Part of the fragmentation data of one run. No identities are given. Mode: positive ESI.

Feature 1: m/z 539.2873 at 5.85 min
strong (>30%): 459.3249
medium (5-30%): 93.0650 111.0771 159.0768 183.1004 189.1259 243.1034 281.1359 292.2213 296.2890 297.1304 340.9281 397.2260 460.3452

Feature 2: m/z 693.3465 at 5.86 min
strong (>30%): 359.1894 693.3497
medium (5-30%): 177.1110 217.0065 381.1685 573.3919 613.4489
weak (<5%): 97.0636 134.0896 337.2399 360.1900 361.1819 377.1886 621.0209

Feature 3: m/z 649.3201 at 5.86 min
strong (>30%): 569.4228 649.3228
medium (5-30%): 95.0840 136.9902 180.1061 277.1312 289.1087 295.1573 331.2166 353.1523 363.2193 381.1767 411.2597 570.4574

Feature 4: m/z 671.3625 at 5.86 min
strong (>30%): 211.2040 591.4089 592.4084
medium (5-30%): 161.0999 212.2111 320.1957 359.1868 381.1637 593.4215
weak (<5%): 279.1594 395.1505 485.2495 489.2464 669.4091

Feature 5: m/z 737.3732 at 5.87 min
strong (>30%): 737.3704
medium (5-30%): 175.0974 177.1197 239.0935 381.1656 382.1711 383.1697 399.1725 399.3568 503.3020 617.4095 618.4289 657.4818 658.4846

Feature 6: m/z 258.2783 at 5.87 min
strong (>30%): 258.2761
medium (5-30%): 97.0981 111.0779 119.0833 187.1101 197.1849 221.1920 223.2056 239.2082 240.2669 241.2706
weak (<5%): 211.2055 239.1617

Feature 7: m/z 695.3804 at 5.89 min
strong (>30%): 359.1851 360.1888
medium (5-30%): 148.9876
weak (<5%): 89.0529 150.9911 187.1104 199.1098 311.2105 361.1923

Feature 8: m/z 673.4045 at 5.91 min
strong (>30%): 211.2036 381.1779
medium (5-30%): 109.1002 111.1165 151.0958 177.1185 194.2081 254.1439 315.3098 319.2884 349.1743 384.1688 440.4077 441.3306

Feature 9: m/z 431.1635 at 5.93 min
strong (>30%): 229.9451 287.1666 385.1300 403.1400 426.1598
medium (5-30%): 83.0866 113.9598 177.1120 211.9335 234.1169 305.1778 328.1799 367.1218 387.1353

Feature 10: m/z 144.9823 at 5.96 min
strong (>30%): 121.9652 144.9789
weak (<5%): 93.2166

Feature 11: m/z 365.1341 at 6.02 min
strong (>30%): 365.1317
medium (5-30%): 107.0855 151.1024 175.1089 213.2257 263.1250 268.2381 275.1970 285.1399 345.2045 347.2285 348.1268 363.2439 363.3358

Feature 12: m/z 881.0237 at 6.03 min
strong (>30%): 217.0022 293.0093 881.0234
medium (5-30%): 206.9786 235.0169 282.9892 314.9739 358.9978 371.0084 372.9728 404.9730 498.9948 805.0087 879.0292

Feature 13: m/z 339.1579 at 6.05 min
strong (>30%): 339.1591
medium (5-30%): 99.0771 125.0986 142.9378 149.1304 203.1124 213.0233 217.1366 233.0457 265.0732 293.2119 294.2164 322.2605 337.0979

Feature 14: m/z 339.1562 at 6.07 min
strong (>30%): 339.1571
medium (5-30%): 97.0637 123.1112 142.9410 143.9288 149.0579 155.1060 209.1494 212.9931 221.1260 229.1907 283.1223 337.0997 337.1940

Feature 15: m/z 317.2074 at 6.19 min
strong (>30%): 317.2042
medium (5-30%): 149.0554 226.0385 243.1214 248.8944 259.0062 281.2387 297.1140 315.2525
weak (<5%): 110.8808

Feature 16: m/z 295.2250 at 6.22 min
strong (>30%): 277.2190 279.2274 293.2042 295.2211
medium (5-30%): 129.0909 151.1069 197.0104 201.1625 235.0944 241.2017 255.2233 278.2094 281.1060 293.0235

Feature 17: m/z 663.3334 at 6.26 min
strong (>30%): 663.3344
medium (5-30%): 543.3848
weak (<5%): 111.0457 227.1400 320.2160 353.1703 365.1278 367.1568 515.3495 544.3958 545.3959 559.3987 561.3932 661.3865

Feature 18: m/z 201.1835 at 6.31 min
strong (>30%): 201.1822
medium (5-30%): 89.0554 103.0751 117.0890
weak (<5%): 85.0994 97.0645 97.1006 111.0790 125.0974 183.1714

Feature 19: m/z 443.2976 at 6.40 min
strong (>30%): 301.1785 443.3011
medium (5-30%): 109.0667 125.0954 128.9959 131.9682 211.9279 229.9470 283.1689 300.1710 399.1478 417.1574 422.1869 440.1757

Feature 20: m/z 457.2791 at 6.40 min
strong (>30%): 315.2183 377.3259
medium (5-30%): 93.0724 195.1192 203.1396 241.0718 248.0618 271.1790 340.2150 378.3274 392.1618 393.1377 454.2863 455.3331

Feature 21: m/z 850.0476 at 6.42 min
strong (>30%): 807.9990 850.0518
medium (5-30%): 297.9315 319.9397 563.9737 655.9697 675.9770 676.9768 809.0104
weak (<5%): 109.0573 236.9594 248.9142 451.9549 635.9650

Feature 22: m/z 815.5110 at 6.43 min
strong (>30%): 815.5128
medium (5-30%): 135.0908 153.0867 227.1135 309.2184 333.1990 383.1844 386.1487 408.2685 519.3304 568.3106 605.4060 614.3302 729.3950

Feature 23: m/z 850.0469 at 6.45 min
strong (>30%): 808.0014
medium (5-30%): 348.9733 411.9473 523.9403 543.9728 563.9675 655.9677 675.9852 809.0071 810.0167 846.4802 850.0505
weak (<5%): 427.4001 428.3778

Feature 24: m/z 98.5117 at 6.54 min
strong (>30%): 98.5124
medium (5-30%): 87.0008

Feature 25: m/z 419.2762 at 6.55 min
strong (>30%): 419.2760
medium (5-30%): 97.0639 120.0899 298.2762
weak (<5%): 191.1426 215.0149 274.1732 276.0429 293.1421 303.2499 321.2279 396.2006 401.1549 417.3742

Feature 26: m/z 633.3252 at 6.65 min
strong (>30%): 633.3228
medium (5-30%): 177.1127 178.1149 348.2467 439.3201 442.3356 513.3728 553.4326 631.4208
weak (<5%): 157.1021 233.0683 265.1024 366.1346 443.1997

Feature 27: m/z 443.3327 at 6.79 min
strong (>30%): 347.3136 443.3347
medium (5-30%): 123.1213 151.0954 153.1353 324.6721 344.9984 348.3178 364.3398 389.1640 421.2001 441.2278 441.3752 441.4193

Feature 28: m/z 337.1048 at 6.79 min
strong (>30%): 337.1064
medium (5-30%): 335.1604
weak (<5%): 151.1120 257.2454 279.1268 309.7996 335.2522

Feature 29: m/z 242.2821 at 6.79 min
strong (>30%): 242.2855
medium (5-30%): 223.2036

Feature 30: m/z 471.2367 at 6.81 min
strong (>30%): 471.2351
medium (5-30%): 195.1226
weak (<5%): 134.0829 203.1439 223.0915 263.1079 371.3115 373.2810 391.2719 391.3348 451.2471 454.3320 469.2154 469.3315

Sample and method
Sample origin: Homo sapiens
Mass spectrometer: maXis
Preparation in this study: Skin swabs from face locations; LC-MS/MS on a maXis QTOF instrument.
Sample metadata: treatment: no cleanser (washout, water only); material: facial skin swab; time: end of washout, week 4
Project: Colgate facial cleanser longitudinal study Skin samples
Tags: Facial cleanser, skin, temporal
